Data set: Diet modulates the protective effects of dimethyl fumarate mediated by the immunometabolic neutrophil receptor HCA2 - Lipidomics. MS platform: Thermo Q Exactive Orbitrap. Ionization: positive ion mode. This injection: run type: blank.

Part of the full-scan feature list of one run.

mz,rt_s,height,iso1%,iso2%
424.414,268,5.1e4,24,-
798.584,268,4.2e4,48,-
778.615,268,2.5e4,35,-
449.382,268,2.1e4,-,-
832.634,270,2.4e5,44,13
631.396,270,7.1e4,42,-
466.409,270,6.8e4,27,-
626.441,270,6.4e4,49,-
252.156,270,3.2e4,-,-
647.370,271,2.2e4,-,-
1027.613,272,1.1e5,62,24
1022.658,272,7.5e4,71,24
405.357,272,3.4e4,-,-
1043.589,274,2.7e4,66,29
466.350,274,2.4e4,-,-
509.361,274,2.3e4,34,-
422.384,274,2.3e4,-,-
568.192,276,9.5e4,48,33
553.306,276,6.7e4,40,-
519.139,276,2.4e4,48,-
531.324,277,5.7e4,47,-
525.311,277,4.8e4,36,-
503.329,277,4.1e4,28,-
262.253,278,3.5e4,-,-
302.248,278,2.3e4,-,-
527.329,280,1.7e5,33,-
549.311,280,1.4e5,35,6
483.345,280,5.5e4,30,-
471.266,280,2.6e4,-,-
415.203,280,2.2e4,-,-
992.659,282,7.8e4,-,-
423.308,282,4.8e4,-,-
429.210,282,3.3e4,-,-
978.668,282,2.9e4,55,-
478.389,282,2.3e4,44,-
479.334,282,2.1e4,-,-
612.505,284,2.2e5,35,8
455.334,284,1.3e5,34,13
339.154,284,1.2e5,21,-
353.341,284,4.8e4,27,-
953.577,284,4.5e4,76,-
966.632,284,4.0e4,63,-
551.381,284,3.9e4,29,-
1023.580,284,3.8e4,64,-
371.240,284,3.6e4,20,-
1202.735,284,2.1e4,73,-
316.188,285,1.2e5,-,-
484.379,285,1.1e5,29,-
301.211,285,2.1e4,-,-
568.479,287,1.8e5,38,9
284.295,287,1.2e5,21,-
684.397,287,3.6e4,38,-
416.248,287,3.2e4,-,-
1088.669,287,2.9e4,-,-
725.522,287,2.7e4,78,-
507.366,288,4.3e4,31,-
310.310,289,2.2e5,26,-
332.292,289,9.9e4,21,-
619.615,289,4.0e4,-,-
703.509,289,2.6e4,93,-
524.452,291,1.4e5,36,8
542.421,291,6.8e4,33,11
681.495,291,3.2e4,76,-
547.377,291,2.9e4,49,42
563.351,291,2.3e4,-,-
379.282,292,1.6e5,23,-
429.240,292,4.6e4,25,-
1263.754,292,3.8e4,72,-
391.284,292,3.7e4,29,-
1258.796,292,2.9e4,83,-
659.482,294,3.4e4,61,-
480.425,295,1.4e5,24,-
463.399,295,3.5e4,-,-
783.574,297,4.8e4,50,-
615.454,297,4.1e4,78,-
637.468,297,3.1e4,63,-
513.392,298,2.8e4,51,-
387.325,298,2.7e4,-,-
1186.739,298,2.3e4,86,-
763.605,299,2.0e5,50,14
371.315,299,1.9e5,26,-
409.271,299,1.7e5,23,9
412.320,299,1.5e5,29,-
278.208,299,5.9e4,25,-
593.441,299,5.2e4,63,-
506.420,299,5.0e4,44,-
416.373,299,4.5e4,20,-
436.339,299,4.4e4,33,-
434.323,299,4.0e4,22,-
654.515,299,2.6e4,-,-
1034.652,299,2.5e4,72,-
511.375,300,1.8e5,39,-
336.325,300,9.7e4,29,9
381.297,300,9.1e4,25,-
419.372,300,7.0e4,20,-
436.399,300,4.8e4,24,-
358.307,300,4.8e4,-,-
751.605,300,3.8e4,-,-
319.299,300,3.7e4,32,-
474.379,300,3.2e4,31,-
865.607,300,2.9e4,-,-
1027.590,302,2.1e5,69,28
361.192,302,4.4e4,28,-
1124.824,302,3.5e4,41,-
536.326,302,3.4e4,35,-
533.373,302,3.0e4,39,-
417.254,303,5.3e4,-,-
571.428,303,4.2e4,89,-
532.366,303,4.1e4,-,-
511.273,303,2.7e4,-,-
1080.798,304,4.2e4,64,27
518.375,304,3.5e4,32,-
759.568,304,2.1e4,-,-
457.286,306,4.6e4,27,-
549.415,306,4.5e4,24,-
375.346,306,2.4e4,-,-
484.378,307,1.2e5,30,6
489.333,307,3.4e4,-,-
505.308,307,2.3e4,44,-
489.313,308,9.5e4,33,-
1036.773,308,5.4e4,63,24
511.295,308,5.3e4,38,-
527.403,308,5.0e4,43,-
992.745,311,9.4e4,67,25
1185.730,311,2.9e4,82,-
630.190,312,4.8e4,47,-
1168.728,312,4.2e4,69,-
554.420,312,3.4e4,-,-
497.257,314,2.0e5,38,-
948.717,314,1.7e5,56,23
347.176,314,1.5e5,26,-
463.296,314,1.1e5,25,-
532.390,314,7.2e4,21,-
517.355,314,5.7e4,-,-
505.389,314,5.3e4,50,-
490.343,314,5.2e4,-,-
407.234,314,4.2e4,-,-
290.284,314,3.5e4,-,-
953.552,314,2.6e4,-,-
851.591,314,2.6e4,-,-
500.327,314,2.5e4,-,-
1032.677,314,2.2e4,-,-
291.114,314,2.1e4,-,-
426.335,315,2.1e5,33,-
278.208,315,7.1e4,-,-
937.580,315,6.5e4,77,-
483.376,315,4.9e4,68,-
527.299,315,4.9e4,-,-
1025.574,315,3.9e4,-,-
798.262,315,3.8e4,-,-
962.669,315,2.9e4,-,-
436.339,315,2.7e4,-,-
550.843,315,2.1e4,-,-
784.867,315,2.1e4,-,-
1009.599,317,9.0e4,54,-
1004.644,317,8.7e4,75,-
976.661,317,6.2e4,71,-
367.357,317,2.8e4,-,-
564.403,317,2.5e4,-,-
904.692,318,2.5e5,48,20
642.210,318,1.4e5,58,46
932.625,318,3.2e4,55,-
1188.723,318,2.1e4,-,-
954.557,319,2.3e4,-,-
1165.682,321,2.6e4,82,-
1160.727,322,2.3e4,55,-
487.334,324,7.6e4,33,-
509.316,324,3.6e4,33,-
402.337,324,3.1e4,34,-
1247.762,325,1.6e5,80,32
1242.807,325,1.1e5,89,37
1263.745,325,5.4e4,73,44
424.322,326,1.3e5,32,-
441.334,326,3.2e4,29,-
612.164,328,3.4e4,50,40
1144.735,328,2.6e4,72,40
1258.800,328,2.5e4,-,-
415.281,331,3.9e4,26,-
465.337,331,3.3e4,32,-
1170.751,332,4.7e4,81,41
552.198,332,4.2e4,51,32
776.235,334,1.6e5,69,57
539.409,334,6.0e4,37,-
534.453,334,3.9e4,-,-
976.656,337,3.6e4,55,18
1159.710,337,2.2e4,98,-
454.333,340,2.9e4,44,-
469.404,340,2.2e4,-,-
629.536,343,5.9e4,35,-
623.512,343,2.3e4,35,-
711.514,344,3.8e4,41,-
457.273,344,3.7e4,-,-
1009.585,346,3.9e4,-,-
672.537,346,2.2e4,58,-
596.509,349,2.5e5,31,11
993.608,349,5.1e4,-,-
988.652,350,1.3e5,69,-
511.376,350,1.1e5,23,-
875.655,350,3.1e4,-,-
767.593,350,2.9e4,-,-
